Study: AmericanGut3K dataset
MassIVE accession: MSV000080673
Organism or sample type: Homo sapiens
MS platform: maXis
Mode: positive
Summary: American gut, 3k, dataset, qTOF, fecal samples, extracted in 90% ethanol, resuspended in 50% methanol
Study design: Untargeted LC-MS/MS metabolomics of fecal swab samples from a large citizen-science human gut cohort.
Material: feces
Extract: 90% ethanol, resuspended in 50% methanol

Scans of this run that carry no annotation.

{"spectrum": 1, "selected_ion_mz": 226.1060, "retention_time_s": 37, "ions": [[97.067, 48], [108.042, 94], [126.051, 71], [133.059, 74], [136.074, 86], [137.060, 49], [140.023, 52], [147.148, 55], [156.060, 66], [161.020, 49], [180.051, 75], [181.088, 100], [182.006, 57], [206.057, 52], [207.066, 54], [207.111, 94], [208.101, 52], [211.014, 65]]}

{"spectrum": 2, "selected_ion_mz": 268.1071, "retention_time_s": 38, "ions": [[117.054, 11], [135.030, 11], [152.055, 100], [153.054, 4], [182.079, 7], [266.139, 4]]}

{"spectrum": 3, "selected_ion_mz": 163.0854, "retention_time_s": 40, "ions": [[82.048, 6], [84.960, 7], [98.943, 6], [102.974, 6], [103.039, 7], [116.052, 6], [122.031, 9], [122.046, 8], [133.049, 8], [134.062, 11], [138.059, 12], [148.059, 9], [151.047, 11], [153.033, 13], [154.112, 9], [163.087, 100]]}

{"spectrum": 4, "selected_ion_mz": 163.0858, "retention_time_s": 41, "ions": [[86.092, 6], [103.023, 13], [108.086, 11], [116.050, 7], [126.946, 12], [126.960, 12], [133.958, 8], [136.077, 7], [144.029, 13], [163.086, 100]]}

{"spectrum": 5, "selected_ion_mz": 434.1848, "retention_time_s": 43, "ions": [[123.053, 11], [127.087, 13], [143.970, 10], [158.070, 16], [169.101, 13], [201.075, 17], [231.084, 11], [241.146, 10], [260.091, 9], [276.115, 11], [287.150, 10], [311.070, 10], [328.089, 10], [353.208, 10], [414.365, 10], [432.173, 19], [432.241, 9], [434.191, 100]]}

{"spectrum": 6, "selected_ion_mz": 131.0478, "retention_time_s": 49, "ions": [[84.045, 4], [86.095, 38], [103.053, 100], [131.047, 16]]}

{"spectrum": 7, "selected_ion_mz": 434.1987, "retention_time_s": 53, "ions": [[127.084, 30], [166.083, 99], [169.105, 38], [190.102, 32], [201.069, 100], [237.092, 32], [244.176, 37], [248.007, 33], [249.184, 32], [254.081, 36], [255.303, 35], [271.984, 38], [312.149, 32], [323.163, 31], [375.110, 32], [389.020, 34], [432.095, 36], [432.143, 37]]}

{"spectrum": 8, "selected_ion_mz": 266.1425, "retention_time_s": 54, "ions": [[79.055, 10], [102.086, 7], [103.051, 7], [119.929, 8], [120.079, 100], [122.058, 6], [125.070, 9], [128.045, 7], [128.071, 9], [137.109, 8], [166.087, 10], [168.081, 8], [172.078, 7], [182.012, 8], [193.099, 12], [195.090, 7], [224.027, 9], [250.130, 9]]}

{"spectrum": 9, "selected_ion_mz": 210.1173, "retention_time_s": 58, "ions": [[83.083, 8], [99.078, 8], [141.127, 7], [147.046, 7], [149.046, 5], [150.116, 7], [150.943, 6], [164.148, 9], [175.093, 9], [180.094, 6], [180.984, 7], [181.097, 7], [188.056, 7], [191.087, 6], [193.090, 5], [197.067, 6], [204.018, 5], [210.117, 100]]}

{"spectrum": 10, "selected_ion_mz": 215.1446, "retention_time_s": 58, "ions": [[116.070, 100], [182.087, 4]]}

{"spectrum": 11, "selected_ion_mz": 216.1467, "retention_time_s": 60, "ions": [[84.952, 4], [116.069, 100], [117.075, 7], [156.070, 5], [172.072, 6], [189.072, 6], [193.074, 4], [198.106, 4]]}

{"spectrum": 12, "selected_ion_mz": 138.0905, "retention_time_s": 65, "ions": [[79.021, 10], [92.056, 9], [99.947, 5], [106.953, 8], [109.066, 8], [121.065, 6], [122.051, 7], [138.090, 100]]}

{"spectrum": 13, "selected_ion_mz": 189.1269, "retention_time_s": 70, "ions": [[75.054, 5], [86.094, 46], [96.096, 9], [97.971, 9], [103.021, 5], [118.030, 5], [131.975, 11], [132.101, 63], [133.112, 11], [142.087, 7], [143.117, 100], [154.086, 6], [156.087, 9], [159.054, 11], [163.082, 7], [171.113, 15], [189.123, 46]]}

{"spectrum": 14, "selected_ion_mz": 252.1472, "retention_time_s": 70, "ions": [[87.103, 9], [88.041, 9], [102.023, 12], [120.082, 7], [131.089, 20], [137.035, 8], [137.064, 11], [153.100, 9], [163.973, 12], [164.109, 12], [188.070, 7], [207.096, 12], [209.123, 9], [210.070, 8], [228.986, 9], [232.964, 7], [247.001, 13], [252.144, 100]]}

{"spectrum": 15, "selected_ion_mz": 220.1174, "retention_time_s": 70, "ions": [[86.095, 11], [90.055, 21], [93.068, 9], [132.102, 6], [134.059, 5], [142.081, 15], [147.057, 10], [149.126, 18], [173.127, 6], [184.102, 8], [191.055, 8], [196.957, 6], [197.938, 11], [201.119, 8], [202.105, 13], [203.111, 12], [216.099, 10], [220.119, 100]]}

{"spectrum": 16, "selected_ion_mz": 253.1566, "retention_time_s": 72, "ions": [[87.042, 76], [109.078, 63], [132.103, 76], [138.969, 61], [167.037, 61], [178.099, 83], [185.158, 73], [186.987, 76], [190.976, 66], [211.051, 85], [215.023, 61], [216.100, 71], [218.098, 100], [220.057, 56], [230.051, 63], [235.141, 73], [236.130, 68], [247.004, 61]]}

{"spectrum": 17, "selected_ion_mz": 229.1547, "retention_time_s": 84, "ions": [[116.987, 7], [133.029, 7], [171.111, 8], [173.077, 8], [175.041, 7], [183.151, 18], [184.076, 9], [185.153, 5], [187.026, 6], [189.057, 5], [190.048, 8], [198.047, 6], [205.071, 11], [211.091, 7], [217.061, 10], [218.998, 6], [225.064, 10], [229.156, 100]]}

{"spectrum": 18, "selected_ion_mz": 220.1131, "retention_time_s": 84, "ions": [[75.062, 30], [85.066, 39], [90.052, 47], [91.057, 34], [103.074, 26], [134.953, 22], [149.137, 38], [155.092, 22], [161.071, 23], [175.090, 37], [175.968, 26], [182.031, 34], [184.095, 78], [185.053, 21], [186.992, 35], [201.028, 21], [202.107, 100], [203.025, 41]]}

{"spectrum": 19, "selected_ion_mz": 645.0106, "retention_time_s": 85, "ions": [[207.050, 51], [247.016, 39], [266.053, 39], [273.060, 70], [279.952, 35], [284.996, 53], [287.100, 60], [310.064, 40], [332.913, 39], [333.415, 42], [340.209, 49], [353.069, 46], [354.846, 70], [435.082, 63], [529.974, 49], [543.074, 61], [545.857, 49], [645.012, 100]]}

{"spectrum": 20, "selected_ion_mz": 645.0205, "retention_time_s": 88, "ions": [[260.132, 54], [291.062, 42], [324.053, 54], [353.132, 58], [404.805, 62], [410.085, 56], [411.135, 100], [417.153, 60], [424.867, 44], [512.110, 46], [545.441, 58], [550.020, 44], [555.009, 50], [573.077, 44], [579.513, 63], [588.176, 46], [640.899, 44], [645.013, 94]]}

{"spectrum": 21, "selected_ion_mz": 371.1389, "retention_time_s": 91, "ions": [[84.049, 13], [116.067, 16], [134.858, 9], [147.070, 9], [180.067, 13], [186.788, 10], [192.069, 27], [194.059, 9], [203.181, 11], [227.102, 100], [228.112, 19], [289.122, 12], [302.101, 9], [323.123, 59], [324.133, 13], [330.978, 10], [335.122, 45], [353.136, 37]]}

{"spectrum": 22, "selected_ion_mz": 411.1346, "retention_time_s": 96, "ions": [[169.082, 9], [174.046, 10], [185.067, 10], [188.065, 9], [194.132, 11], [227.951, 12], [255.900, 11], [265.065, 8], [314.085, 9], [320.899, 11], [335.143, 8], [346.145, 12], [359.250, 11], [364.064, 9], [382.110, 13], [385.104, 11], [391.980, 10], [411.139, 100]]}

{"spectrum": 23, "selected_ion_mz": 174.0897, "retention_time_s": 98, "ions": [[84.958, 8], [99.001, 7], [121.008, 5], [137.997, 6], [142.014, 11], [146.096, 5], [148.982, 7], [150.014, 13], [151.015, 8], [154.017, 8], [154.951, 13], [174.090, 100]]}

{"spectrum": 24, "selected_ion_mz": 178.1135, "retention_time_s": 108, "ions": [[92.055, 18], [99.041, 22], [101.005, 19], [119.049, 100], [120.087, 14], [132.084, 22], [135.068, 29], [136.864, 12], [140.956, 18], [158.957, 18]]}

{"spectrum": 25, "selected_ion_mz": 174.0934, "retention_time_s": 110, "ions": [[97.065, 9], [143.112, 10], [144.080, 9], [149.942, 6], [150.008, 17], [155.067, 6], [157.070, 12], [172.113, 11], [174.091, 100]]}

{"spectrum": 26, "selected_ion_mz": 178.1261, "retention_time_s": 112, "ions": [[91.052, 15], [107.049, 7], [116.003, 10], [119.044, 23], [123.041, 12], [159.943, 4], [178.124, 100]]}

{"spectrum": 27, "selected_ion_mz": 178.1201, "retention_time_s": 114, "ions": [[91.052, 13], [115.973, 5], [119.048, 19], [122.057, 4], [125.021, 4], [126.995, 4], [132.040, 4], [133.022, 3], [157.036, 6], [164.005, 7], [176.106, 4], [178.122, 100]]}

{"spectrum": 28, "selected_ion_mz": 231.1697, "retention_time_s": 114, "ions": [[81.031, 9], [86.095, 100], [87.047, 12], [87.100, 17], [88.037, 9], [140.011, 13], [161.103, 11], [167.082, 12], [170.119, 11], [175.124, 9], [183.127, 12], [184.075, 9], [185.151, 9], [190.143, 9], [202.217, 10], [214.185, 10], [215.091, 9], [216.101, 12]]}

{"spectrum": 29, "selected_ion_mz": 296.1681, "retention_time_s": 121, "ions": [[84.044, 9], [117.070, 11], [126.101, 13], [129.101, 10], [165.044, 10], [177.078, 11], [177.102, 10], [204.050, 10], [231.118, 10], [232.096, 13], [241.102, 11], [251.041, 9], [253.155, 12], [269.058, 11], [272.153, 9], [286.151, 13], [294.172, 21], [296.172, 100]]}

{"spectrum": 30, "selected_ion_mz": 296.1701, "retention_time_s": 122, "ions": [[75.055, 5], [115.054, 6], [123.083, 5], [180.939, 6], [182.138, 7], [192.083, 5], [200.130, 5], [205.042, 5], [209.092, 5], [228.119, 6], [251.053, 5], [252.081, 7], [274.146, 9], [277.152, 7], [282.230, 6], [294.109, 6], [294.136, 6], [296.170, 100]]}
